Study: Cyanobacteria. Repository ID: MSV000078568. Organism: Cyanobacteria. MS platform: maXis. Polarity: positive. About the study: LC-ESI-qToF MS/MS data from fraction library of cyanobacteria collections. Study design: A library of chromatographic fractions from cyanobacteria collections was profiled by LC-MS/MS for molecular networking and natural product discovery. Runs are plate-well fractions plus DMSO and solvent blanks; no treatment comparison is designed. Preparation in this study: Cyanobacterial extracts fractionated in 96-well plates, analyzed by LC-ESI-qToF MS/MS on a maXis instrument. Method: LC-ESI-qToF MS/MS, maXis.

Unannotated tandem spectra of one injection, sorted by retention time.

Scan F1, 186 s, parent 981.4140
[95.047, 23.6]|[95.936, 20.7]
[130.092, 26.9]|[144.099, 25.0]
[150.090, 25.5]|[158.076, 22.1]
[205.125, 23.1]|[233.146, 20.7]
[267.157, 24.5]|[291.171, 38.0]
[314.166, 100.0]|[315.172, 39.9]
[331.195, 22.6]|[397.207, 23.1]
[422.237, 21.2]|[479.286, 21.6]
[511.215, 21.2]|[529.117, 21.2]
[537.302, 27.4]|[560.198, 24.5]
[666.367, 23.6]|[689.374, 30.8]
[690.402, 21.2]|[823.867, 27.9]
[850.479, 31.8]|[851.446, 34.1]
[852.482, 28.9]|[863.406, 21.6]

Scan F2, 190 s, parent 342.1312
[101.000, 6.7]|[109.124, 7.4]
[123.083, 6.6]|[129.068, 7.0]
[135.077, 6.3]|[144.084, 7.5]
[148.085, 7.0]|[149.098, 10.9]
[151.064, 6.6]|[165.090, 7.6]
[166.128, 10.7]|[173.136, 7.8]
[181.106, 7.2]|[184.131, 17.1]
[211.156, 7.5]|[215.066, 8.3]
[220.073, 7.0]|[236.108, 7.0]
[241.237, 6.5]|[251.160, 7.1]
[251.213, 7.4]|[254.139, 8.0]
[263.209, 7.1]|[267.154, 100.0]
[282.160, 8.2]|[285.152, 6.8]
[298.142, 6.3]|[298.169, 7.4]

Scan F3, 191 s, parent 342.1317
[115.077, 6.6]|[138.128, 6.5]
[139.051, 6.2]|[139.074, 6.0]
[140.111, 7.2]|[146.061, 6.4]
[147.119, 7.2]|[149.135, 7.5]
[156.087, 7.0]|[157.100, 6.4]
[161.113, 6.2]|[166.119, 19.5]
[184.133, 14.9]|[185.133, 7.3]
[199.109, 9.8]|[213.168, 7.7]
[240.230, 16.5]|[252.144, 6.1]
[259.165, 7.5]|[263.059, 7.0]
[264.196, 6.8]|[267.155, 100.0]
[273.138, 6.1]|[276.113, 7.3]
[285.170, 6.2]|[296.179, 7.2]
[323.148, 6.4]|[340.222, 10.7]

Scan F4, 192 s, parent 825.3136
[257.161, 41.5]|[313.158, 31.1]
[326.181, 31.1]|[362.170, 32.3]
[375.232, 30.5]|[379.174, 33.5]
[382.170, 100.0]|[383.178, 36.6]
[384.170, 52.4]|[401.197, 32.9]
[404.150, 39.0]|[409.239, 29.3]
[463.299, 34.8]|[464.188, 39.6]
[464.269, 41.5]|[466.251, 43.3]
[470.189, 32.3]|[483.266, 36.6]
[493.245, 29.9]|[521.291, 30.5]
[630.379, 31.1]|[650.349, 30.5]
[683.769, 30.5]|[707.370, 71.9]
[708.365, 39.6]|[709.367, 40.8]
[725.368, 37.8]|[751.456, 34.8]

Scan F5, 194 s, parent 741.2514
[382.174, 100.0]|[383.178, 16.0]
[384.171, 29.5]|[385.172, 5.1]

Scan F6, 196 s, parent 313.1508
[107.086, 34.6]|[129.075, 37.8]
[135.114, 36.2]|[153.094, 41.0]
[181.123, 36.2]|[183.072, 69.3]
[184.121, 43.3]|[187.073, 41.0]
[191.149, 34.6]|[201.130, 34.6]
[215.078, 45.7]|[217.090, 37.8]
[229.073, 44.1]|[230.154, 39.4]
[230.979, 35.4]|[237.105, 35.4]
[247.092, 61.4]|[249.224, 42.5]
[259.215, 39.4]|[265.097, 34.6]
[266.099, 37.8]|[271.753, 36.2]
[275.200, 69.3]|[293.207, 73.3]
[295.223, 100.0]|[296.225, 60.6]
[297.184, 78.8]|[311.205, 38.6]

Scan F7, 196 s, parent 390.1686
[103.040, 41.2]|[105.068, 35.9]
[125.063, 37.1]|[133.100, 39.4]
[149.022, 72.4]|[157.071, 44.7]
[168.095, 38.8]|[170.083, 44.1]
[170.191, 37.6]|[180.102, 35.9]
[182.079, 42.4]|[183.088, 55.9]
[186.075, 87.7]|[187.082, 50.6]
[196.100, 58.2]|[197.104, 44.7]
[198.107, 47.1]|[199.085, 65.9]
[211.128, 37.6]|[236.106, 35.9]
[281.124, 100.0]|[327.660, 37.1]
[372.218, 44.1]|[373.193, 48.8]
[373.218, 38.8]|[375.183, 38.2]
[387.255, 61.8]|[388.234, 55.3]

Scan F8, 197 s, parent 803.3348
[115.086, 20.8]|[134.095, 19.6]
[143.083, 17.9]|[145.124, 44.1]
[146.140, 10.7]|[150.095, 19.2]
[216.115, 10.7]|[225.118, 12.4]
[232.155, 18.6]|[243.135, 23.7]
[243.202, 11.3]|[244.129, 13.8]
[291.169, 48.1]|[315.192, 25.8]
[343.184, 100.0]|[344.191, 24.3]
[345.200, 9.5]|[397.167, 10.5]
[412.665, 12.2]|[416.201, 10.1]
[434.199, 11.5]|[454.078, 11.7]
[527.305, 26.8]|[528.303, 11.7]
[674.376, 90.1]|[675.375, 43.5]
[715.376, 10.9]|[736.017, 9.9]

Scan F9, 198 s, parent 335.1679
[107.086, 9.5]|[109.100, 5.3]
[111.042, 4.2]|[115.055, 5.9]
[131.092, 4.3]|[133.099, 5.7]
[137.067, 4.6]|[137.103, 4.3]
[159.125, 4.6]|[177.126, 4.3]
[205.034, 4.6]|[231.175, 6.1]
[248.126, 4.4]|[254.132, 4.3]
[257.171, 5.1]|[261.081, 9.8]
[277.056, 8.4]|[279.096, 4.9]
[289.177, 6.5]|[299.201, 7.4]
[300.145, 4.4]|[314.123, 4.7]
[315.191, 10.9]|[316.190, 4.9]
[317.212, 8.8]|[331.186, 4.4]
[332.191, 8.7]|[333.202, 100.0]

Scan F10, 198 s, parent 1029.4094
[150.094, 79.6]|[244.112, 76.3]
[287.128, 66.1]|[293.116, 62.7]
[365.213, 62.7]|[375.202, 88.1]
[398.201, 67.8]|[426.924, 74.6]
[435.086, 81.4]|[437.184, 72.9]
[452.192, 74.6]|[493.157, 69.5]
[513.151, 66.1]|[518.298, 69.5]
[538.725, 84.7]|[545.991, 72.9]
[552.983, 89.8]|[556.314, 79.6]
[593.270, 100.0]|[614.273, 67.8]
[649.415, 86.4]|[679.302, 66.1]
[681.393, 67.8]|[724.338, 69.5]
[761.232, 66.1]|[879.500, 98.3]
[882.387, 79.6]|[884.304, 78.0]

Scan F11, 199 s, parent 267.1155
[99.044, 27.3]|[105.072, 29.8]
[107.086, 25.3]|[112.072, 39.4]
[114.949, 26.3]|[131.067, 28.3]
[133.068, 27.3]|[139.041, 25.3]
[155.061, 28.3]|[174.075, 25.3]
[183.071, 26.8]|[184.080, 25.8]
[187.116, 25.3]|[189.087, 90.4]
[194.087, 26.3]|[201.079, 49.5]
[201.172, 29.8]|[205.026, 33.3]
[211.101, 24.7]|[230.163, 24.7]
[237.100, 36.9]|[242.055, 32.8]
[247.169, 26.8]|[247.208, 25.8]
[249.201, 26.8]|[254.104, 25.3]
[265.101, 28.3]|[265.138, 100.0]

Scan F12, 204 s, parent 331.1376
[113.098, 23.3]|[118.071, 21.1]
[133.100, 21.5]|[143.061, 21.1]
[145.105, 22.9]|[188.088, 25.6]
[193.022, 22.4]|[198.001, 23.3]
[203.113, 26.5]|[213.127, 23.3]
[215.136, 23.3]|[216.126, 23.8]
[222.096, 22.4]|[231.087, 28.7]
[241.118, 36.3]|[251.055, 22.0]
[277.216, 30.9]|[279.234, 22.0]
[287.156, 27.8]|[287.694, 22.4]
[289.080, 24.2]|[290.000, 23.3]
[295.227, 43.0]|[313.177, 71.8]
[313.236, 30.5]|[315.191, 55.6]
[329.174, 100.0]|[329.256, 33.6]
